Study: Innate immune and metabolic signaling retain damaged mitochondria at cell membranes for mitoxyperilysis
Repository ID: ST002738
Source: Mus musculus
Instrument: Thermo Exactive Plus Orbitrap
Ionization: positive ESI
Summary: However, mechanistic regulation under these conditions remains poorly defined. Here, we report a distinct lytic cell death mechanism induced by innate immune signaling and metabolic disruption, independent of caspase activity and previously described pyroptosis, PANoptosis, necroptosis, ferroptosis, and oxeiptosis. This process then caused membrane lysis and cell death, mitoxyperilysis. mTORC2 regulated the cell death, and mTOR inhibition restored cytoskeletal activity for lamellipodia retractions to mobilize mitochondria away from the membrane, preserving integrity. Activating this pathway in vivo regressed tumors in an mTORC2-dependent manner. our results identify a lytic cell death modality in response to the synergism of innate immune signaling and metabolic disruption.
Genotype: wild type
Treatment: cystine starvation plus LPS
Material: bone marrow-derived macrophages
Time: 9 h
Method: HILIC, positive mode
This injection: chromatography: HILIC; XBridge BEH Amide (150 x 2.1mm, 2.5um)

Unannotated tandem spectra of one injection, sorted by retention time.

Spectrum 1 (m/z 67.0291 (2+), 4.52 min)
top, above 50% of base peak: 67.029 | low, below 5%: 65.039

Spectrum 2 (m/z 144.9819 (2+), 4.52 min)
top, above 50% of base peak: 121.966 | mid, 5-20%: 62.929 | low, below 5%: 89.060 / 103.955

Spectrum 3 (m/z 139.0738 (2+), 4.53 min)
top, above 50% of base peak: 98.047 / 121.101 / 139.075 / 97.065 | high, 20-50%: 111.092 / 97.076 / 98.096 / 93.070 / 68.997 | mid, 5-20%: 111.008 / 95.085 / 96.081 / 57.021 / 122.096

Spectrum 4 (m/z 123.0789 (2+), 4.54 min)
top, above 50% of base peak: 82.053 | mid, 5-20%: 123.080

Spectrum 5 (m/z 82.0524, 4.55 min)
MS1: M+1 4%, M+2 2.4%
top, above 50% of base peak: 82.053 / 55.037 | mid, 5-20%: 54.034

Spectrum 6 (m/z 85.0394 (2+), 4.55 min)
top, above 50% of base peak: 85.040 | low, below 5%: 85.076

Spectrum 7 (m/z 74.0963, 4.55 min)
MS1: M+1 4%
top, above 50% of base peak: 74.096 | low, below 5%: 74.060

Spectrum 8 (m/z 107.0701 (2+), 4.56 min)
top, above 50% of base peak: 66.034 / 89.060 | high, 20-50%: 91.054 / 79.054 | mid, 5-20%: 105.070 / 119.060 / 109.065

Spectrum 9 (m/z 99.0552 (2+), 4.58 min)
top, above 50% of base peak: 99.055 | high, 20-50%: 72.044 / 58.029 | mid, 5-20%: 57.045 / 82.048 / 58.053 / 57.058 / 81.070 / 58.065 | low, below 5%: 71.060 / 59.061 / 55.037 / 71.049 / 84.056

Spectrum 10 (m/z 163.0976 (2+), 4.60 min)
top, above 50% of base peak: 54.034 / 81.045 / 122.071 | high, 20-50%: 57.070 / 163.098 / 89.060 | mid, 5-20%: 55.055 / 101.096 / 83.085 / 107.070 / 136.087 | low, below 5%: 140.082 / 82.052

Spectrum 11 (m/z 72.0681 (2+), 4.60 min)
top, above 50% of base peak: 72.068 | high, 20-50%: 55.042 | mid, 5-20%: 54.034 | low, below 5%: 56.050

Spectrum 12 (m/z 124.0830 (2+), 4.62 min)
top, above 50% of base peak: 124.087 | low, below 5%: 83.060 / 83.056 / 82.053 / 91.621

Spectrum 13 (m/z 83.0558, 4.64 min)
top, above 50% of base peak: 56.050 | high, 20-50%: 55.055 | low, below 5%: 56.013

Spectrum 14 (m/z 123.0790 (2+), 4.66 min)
top, above 50% of base peak: 82.052 | mid, 5-20%: 123.079

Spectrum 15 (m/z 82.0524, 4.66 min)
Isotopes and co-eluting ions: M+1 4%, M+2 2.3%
top, above 50% of base peak: 82.053 / 55.037 | mid, 5-20%: 54.034 / 67.029 / 78.096

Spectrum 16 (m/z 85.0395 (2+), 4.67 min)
top, above 50% of base peak: 85.040 | low, below 5%: 85.076

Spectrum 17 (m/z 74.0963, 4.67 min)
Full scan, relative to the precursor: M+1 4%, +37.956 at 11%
top, above 50% of base peak: 74.096 | low, below 5%: 56.050

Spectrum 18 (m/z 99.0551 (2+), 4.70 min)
top, above 50% of base peak: 99.055 | high, 20-50%: 72.044 / 58.029 | mid, 5-20%: 82.048 / 57.045 / 58.053 / 57.058 / 81.070 | low, below 5%: 71.049 / 71.060 / 58.065 / 56.050 / 82.042 / 84.055

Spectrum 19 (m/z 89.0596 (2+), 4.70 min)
top, above 50% of base peak: 89.060 | mid, 5-20%: 72.044 | low, below 5%: 71.068 / 84.773 / 83.127 / 64.734 / 104.039 / 63.350 / 77.942 / 66.448 / 62.868 / 62.273

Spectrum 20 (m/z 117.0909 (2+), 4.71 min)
top, above 50% of base peak: 59.049

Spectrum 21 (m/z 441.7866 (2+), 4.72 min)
top, above 50% of base peak: 216.123 / 123.117 / 284.683 / 202.107 / 184.133 | high, 20-50%: 184.170 / 334.727 / 285.181 / 84.081 / 284.185 / 81.070 / 245.149 / 159.065 | mid, 5-20%: 143.094

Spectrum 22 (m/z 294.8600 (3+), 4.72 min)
top, above 50% of base peak: 143.094 / 202.107 / 123.117 / 133.065 / 216.123 | high, 20-50%: 81.070 / 245.149 / 184.133 / 85.065 | mid, 5-20%: 114.565 / 145.049 / 250.154 / 159.065 / 302.196

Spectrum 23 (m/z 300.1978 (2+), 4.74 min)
top, above 50% of base peak: 143.094 / 216.123 | high, 20-50%: 123.117 / 202.107 / 85.065 / 245.149 / 250.154 / 57.070 / 193.138 | mid, 5-20%: 159.065 / 81.070 / 184.133 / 227.139 / 302.196

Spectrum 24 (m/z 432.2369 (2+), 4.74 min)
top, above 50% of base peak: 119.086 | high, 20-50%: 135.080 | mid, 5-20%: 107.085 / 69.034 / 129.055 | low, below 5%: 111.044

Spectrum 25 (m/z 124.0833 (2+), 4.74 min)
top, above 50% of base peak: 124.087 | low, below 5%: 83.060 / 83.056 / 82.053

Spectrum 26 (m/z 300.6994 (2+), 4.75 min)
top, above 50% of base peak: 143.094 / 216.123 | high, 20-50%: 123.117 / 202.107 / 85.065 / 245.149 / 143.596 / 57.070 / 193.138 / 159.065 | mid, 5-20%: 250.154 / 81.070 / 227.139 / 123.078

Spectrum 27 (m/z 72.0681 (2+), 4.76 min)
top, above 50% of base peak: 72.068 | high, 20-50%: 55.042 | mid, 5-20%: 54.034 | low, below 5%: 57.045

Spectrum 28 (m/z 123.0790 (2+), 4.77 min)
top, above 50% of base peak: 82.053 | mid, 5-20%: 123.080

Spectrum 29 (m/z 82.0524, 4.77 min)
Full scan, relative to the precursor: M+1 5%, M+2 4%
top, above 50% of base peak: 82.052 / 55.037 | mid, 5-20%: 54.034

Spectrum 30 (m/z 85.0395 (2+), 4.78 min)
top, above 50% of base peak: 85.040 | low, below 5%: 85.076

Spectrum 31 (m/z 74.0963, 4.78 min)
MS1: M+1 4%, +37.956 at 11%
top, above 50% of base peak: 74.096 | low, below 5%: 74.060

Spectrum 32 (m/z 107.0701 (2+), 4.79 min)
top, above 50% of base peak: 66.034 | high, 20-50%: 89.060 | mid, 5-20%: 91.054 / 79.054 / 105.070 | low, below 5%: 119.060

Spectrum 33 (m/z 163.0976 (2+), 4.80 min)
top, above 50% of base peak: 54.034 / 81.045 / 122.071 | high, 20-50%: 57.070 / 163.098 / 89.060 | mid, 5-20%: 55.055 / 121.101 / 140.082

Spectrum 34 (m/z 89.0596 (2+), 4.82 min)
top, above 50% of base peak: 89.060 | mid, 5-20%: 72.044 / 71.068 | low, below 5%: 58.029 / 93.271 / 100.291 / 55.499 / 55.342 / 98.747 / 65.250 / 51.716 / 68.291 / 50.066 / 50.208

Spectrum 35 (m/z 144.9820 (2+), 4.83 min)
top, above 50% of base peak: 121.966 | mid, 5-20%: 62.929 / 103.955

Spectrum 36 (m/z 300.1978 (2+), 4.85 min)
top, above 50% of base peak: 216.123 / 159.065 / 102.091 / 202.107 / 123.117 / 193.138 | high, 20-50%: 143.094 / 244.118 / 81.070 | mid, 5-20%: 99.044 / 302.196 / 62.060 / 282.169 / 84.081

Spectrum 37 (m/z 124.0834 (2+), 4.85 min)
top, above 50% of base peak: 124.087 | low, below 5%: 83.060 / 83.056 / 82.053

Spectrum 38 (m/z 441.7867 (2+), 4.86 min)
top, above 50% of base peak: 102.091 | high, 20-50%: 216.123 / 123.117 / 202.107 | mid, 5-20%: 284.185 / 81.070 / 84.081 / 485.286 / 234.177 / 159.065 / 62.060 / 334.727 / 585.374 / 285.179

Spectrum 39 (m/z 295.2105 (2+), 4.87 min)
top, above 50% of base peak: 59.049 / 102.091 / 123.117 | high, 20-50%: 202.107 / 81.070 / 216.123 | mid, 5-20%: 103.075 / 57.034 / 84.081 / 143.094 / 145.049 / 159.065 / 95.086 / 302.196

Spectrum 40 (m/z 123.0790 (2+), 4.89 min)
top, above 50% of base peak: 82.053 | mid, 5-20%: 123.080

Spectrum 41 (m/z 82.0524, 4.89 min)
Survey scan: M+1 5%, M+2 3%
top, above 50% of base peak: 82.053 / 55.038 | high, 20-50%: 54.034

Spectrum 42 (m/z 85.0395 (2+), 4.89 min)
top, above 50% of base peak: 85.040 | low, below 5%: 85.076

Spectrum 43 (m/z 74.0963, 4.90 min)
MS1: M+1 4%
top, above 50% of base peak: 74.096 | low, below 5%: 74.060

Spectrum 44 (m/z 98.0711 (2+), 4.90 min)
top, above 50% of base peak: 98.071 / 81.045 | high, 20-50%: 57.045 | mid, 5-20%: 54.034 | low, below 5%: 56.037 / 71.060

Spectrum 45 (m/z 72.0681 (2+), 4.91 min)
top, above 50% of base peak: 72.068 / 55.042 | mid, 5-20%: 54.034 | low, below 5%: 55.018 / 57.045

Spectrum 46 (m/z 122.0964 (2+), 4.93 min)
top, above 50% of base peak: 122.096 | low, below 5%: 81.045 / 54.034 / 107.073

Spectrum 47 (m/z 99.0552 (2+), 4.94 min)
top, above 50% of base peak: 99.055 | high, 20-50%: 58.029 / 72.044 | mid, 5-20%: 57.045 / 82.048 / 58.053 / 81.070 / 57.058 / 58.065 | low, below 5%: 71.060 / 71.049 / 55.037 / 79.054 / 56.050

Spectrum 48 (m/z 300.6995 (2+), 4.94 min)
top, above 50% of base peak: 102.091 / 123.117 | high, 20-50%: 216.123 / 193.138 / 202.107 / 62.060 | mid, 5-20%: 193.640 / 81.070 / 159.065 / 324.216 / 103.095 / 124.120 / 115.039 / 84.081

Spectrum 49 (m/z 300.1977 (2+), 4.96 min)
top, above 50% of base peak: 102.091 / 123.117 | high, 20-50%: 193.139 / 216.123 / 202.107 / 62.060 | mid, 5-20%: 302.196 / 81.070 / 159.065 / 324.216 / 416.227 / 115.039 / 84.081 / 99.044

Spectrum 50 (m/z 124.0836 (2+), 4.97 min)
top, above 50% of base peak: 124.087 | low, below 5%: 83.060 / 83.056 / 82.052

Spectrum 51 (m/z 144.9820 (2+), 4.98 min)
top, above 50% of base peak: 121.966 | mid, 5-20%: 62.929 | low, below 5%: 103.955

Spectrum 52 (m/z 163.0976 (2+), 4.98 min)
top, above 50% of base peak: 54.034 / 81.045 / 122.071 | high, 20-50%: 163.098 / 57.070 | mid, 5-20%: 89.060 / 55.055 / 140.082 | low, below 5%: 82.053 / 107.070

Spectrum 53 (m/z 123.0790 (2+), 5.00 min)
top, above 50% of base peak: 82.053 | mid, 5-20%: 123.080

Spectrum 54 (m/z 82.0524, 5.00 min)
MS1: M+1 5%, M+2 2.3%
top, above 50% of base peak: 82.052 / 55.037 | mid, 5-20%: 54.034 / 72.043

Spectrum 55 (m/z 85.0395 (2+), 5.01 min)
top, above 50% of base peak: 85.040 | low, below 5%: 85.076

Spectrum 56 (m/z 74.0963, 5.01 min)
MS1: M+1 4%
top, above 50% of base peak: 74.096 | low, below 5%: 74.060

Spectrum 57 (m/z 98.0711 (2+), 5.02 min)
top, above 50% of base peak: 98.071 / 81.045 | high, 20-50%: 57.045 / 54.034 | low, below 5%: 71.060

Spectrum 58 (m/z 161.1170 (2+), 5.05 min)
top, above 50% of base peak: 59.049 | mid, 5-20%: 120.056 / 101.060 | low, below 5%: 93.045 / 103.075

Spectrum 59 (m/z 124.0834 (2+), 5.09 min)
top, above 50% of base peak: 124.087 | low, below 5%: 83.060 / 83.056 / 82.053

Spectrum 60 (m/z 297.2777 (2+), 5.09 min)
top, above 50% of base peak: 133.065 / 69.070 / 83.085 / 97.101 / 57.070 / 95.085 / 135.117 / 121.101 / 81.070 | high, 20-50%: 71.086 / 107.085 / 149.132 / 59.049 / 109.101

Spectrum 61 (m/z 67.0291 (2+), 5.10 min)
top, above 50% of base peak: 67.029 | low, below 5%: 65.039

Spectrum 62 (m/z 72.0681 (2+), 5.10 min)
top, above 50% of base peak: 72.068 | high, 20-50%: 55.042 | mid, 5-20%: 55.055 / 54.034 / 57.058 | low, below 5%: 57.045

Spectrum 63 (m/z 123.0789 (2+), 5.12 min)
top, above 50% of base peak: 82.052 | mid, 5-20%: 123.080

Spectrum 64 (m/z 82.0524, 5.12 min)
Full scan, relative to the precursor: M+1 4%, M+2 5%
top, above 50% of base peak: 82.052 / 55.037 / 54.034 | high, 20-50%: 59.020

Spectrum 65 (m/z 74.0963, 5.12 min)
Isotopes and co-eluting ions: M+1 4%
top, above 50% of base peak: 74.096 | low, below 5%: 56.050

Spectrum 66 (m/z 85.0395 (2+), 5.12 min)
top, above 50% of base peak: 85.040 | low, below 5%: 85.076

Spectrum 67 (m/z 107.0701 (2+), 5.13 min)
top, above 50% of base peak: 66.034 | high, 20-50%: 89.060 | mid, 5-20%: 91.054 / 79.054 / 105.070 / 119.060

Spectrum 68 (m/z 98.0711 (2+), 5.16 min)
top, above 50% of base peak: 98.071 / 81.045 | high, 20-50%: 57.045 | mid, 5-20%: 54.034 | low, below 5%: 71.060 / 56.037

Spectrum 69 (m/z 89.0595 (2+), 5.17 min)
top, above 50% of base peak: 89.060 | mid, 5-20%: 72.044 | low, below 5%: 71.068 / 91.623 / 60.299 / 58.029 / 86.018 / 68.513 / 67.113

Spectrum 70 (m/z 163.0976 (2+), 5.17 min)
top, above 50% of base peak: 54.034 / 122.071 / 81.045 | high, 20-50%: 163.098 / 57.070 / 89.060 | mid, 5-20%: 55.055 / 107.049 | low, below 5%: 136.087 / 140.082 / 101.096 / 107.070 / 145.101

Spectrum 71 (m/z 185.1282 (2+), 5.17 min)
top, above 50% of base peak: 59.049 / 127.087 / 140.107 | high, 20-50%: 82.065 / 81.070 / 185.128 / 58.065 / 97.089 / 122.096 | mid, 5-20%: 55.055 / 56.062 / 112.076 / 98.060 / 123.117

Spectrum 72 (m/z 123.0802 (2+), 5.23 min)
top, above 50% of base peak: 123.080 | mid, 5-20%: 81.070 | low, below 5%: 95.085 / 67.054 / 95.049 / 79.054 / 57.070 / 55.055 / 108.057

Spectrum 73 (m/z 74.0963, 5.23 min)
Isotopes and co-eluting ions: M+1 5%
top, above 50% of base peak: 74.096 | low, below 5%: 56.050

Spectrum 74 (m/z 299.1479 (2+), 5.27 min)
top, above 50% of base peak: 135.080 / 69.034 / 107.085 | high, 20-50%: 83.049 / 85.028 / 111.044 / 129.055 | mid, 5-20%: 103.039 / 61.029 / 57.034 / 87.044 / 55.055 / 99.044 / 147.065

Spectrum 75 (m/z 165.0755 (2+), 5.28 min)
top, above 50% of base peak: 69.034 | high, 20-50%: 83.049 / 85.028 / 111.044 | mid, 5-20%: 129.055 / 103.039 / 57.034 / 61.029 / 55.055 / 71.049 / 87.044 / 99.044 / 147.065 / 73.028

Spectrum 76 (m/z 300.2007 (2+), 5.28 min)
top, above 50% of base peak: 89.060 | high, 20-50%: 133.086 / 270.279 / 282.279 | mid, 5-20%: 254.284 / 60.045 / 69.034 / 57.070 / 136.084 / 71.086 | low, below 5%: 177.112 / 95.085 / 107.085 / 135.080

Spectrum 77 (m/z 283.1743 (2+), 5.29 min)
top, above 50% of base peak: 89.060 | mid, 5-20%: 133.086

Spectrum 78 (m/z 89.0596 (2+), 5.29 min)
top, above 50% of base peak: 72.044 / 89.060 | low, below 5%: 71.068

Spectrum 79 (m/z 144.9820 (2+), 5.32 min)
top, above 50% of base peak: 121.966 | mid, 5-20%: 62.929 / 86.060 / 100.112 | low, below 5%: 103.955

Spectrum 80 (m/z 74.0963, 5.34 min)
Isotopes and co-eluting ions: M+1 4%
top, above 50% of base peak: 74.096 | low, below 5%: 56.050

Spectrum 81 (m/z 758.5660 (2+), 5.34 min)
top, above 50% of base peak: 184.073 | mid, 5-20%: 86.096 / 125.000

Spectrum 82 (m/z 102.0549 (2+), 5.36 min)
top, above 50% of base peak: 74.024 | high, 20-50%: 102.055 / 74.060 / 74.096 / 84.044 / 56.050 | mid, 5-20%: 57.070 / 58.065 / 85.028 / 72.081 | low, below 5%: 58.073

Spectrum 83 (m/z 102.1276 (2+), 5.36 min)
top, above 50% of base peak: 102.128 | high, 20-50%: 74.024 | mid, 5-20%: 74.060 / 74.096 / 84.044 / 56.050 | low, below 5%: 57.070 / 58.065 / 72.081 / 85.028

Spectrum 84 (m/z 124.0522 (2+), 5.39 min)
top, above 50% of base peak: 81.053 | high, 20-50%: 80.049 / 97.048 | mid, 5-20%: 107.032 / 96.044

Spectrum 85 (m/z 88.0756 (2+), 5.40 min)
top, above 50% of base peak: 88.076 / 70.065 | mid, 5-20%: 71.049 | low, below 5%: 53.039

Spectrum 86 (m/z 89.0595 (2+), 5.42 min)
top, above 50% of base peak: 89.060 | mid, 5-20%: 72.044 / 71.068 | low, below 5%: 72.081 / 91.915 / 106.210 / 104.815 / 93.289 / 91.623 / 64.689 / 78.383 / 54.634 / 55.102 / 56.326

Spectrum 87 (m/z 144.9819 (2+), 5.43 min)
top, above 50% of base peak: 121.966 | mid, 5-20%: 62.929 / 103.955 | low, below 5%: 100.112

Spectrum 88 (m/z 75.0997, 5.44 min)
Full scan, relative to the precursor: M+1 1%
top, above 50% of base peak: 75.100 | low, below 5%: 58.029

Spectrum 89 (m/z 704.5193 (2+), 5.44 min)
top, above 50% of base peak: 184.073 | mid, 5-20%: 86.096 | low, below 5%: 125.000

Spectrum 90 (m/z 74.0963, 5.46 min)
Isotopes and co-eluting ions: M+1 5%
top, above 50% of base peak: 74.096 | low, below 5%: 56.050

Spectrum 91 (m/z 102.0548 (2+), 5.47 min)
top, above 50% of base peak: 74.024 | high, 20-50%: 74.060 / 102.055 / 74.096 / 84.044 / 56.050 | mid, 5-20%: 57.070 / 58.065 / 85.028 / 72.081
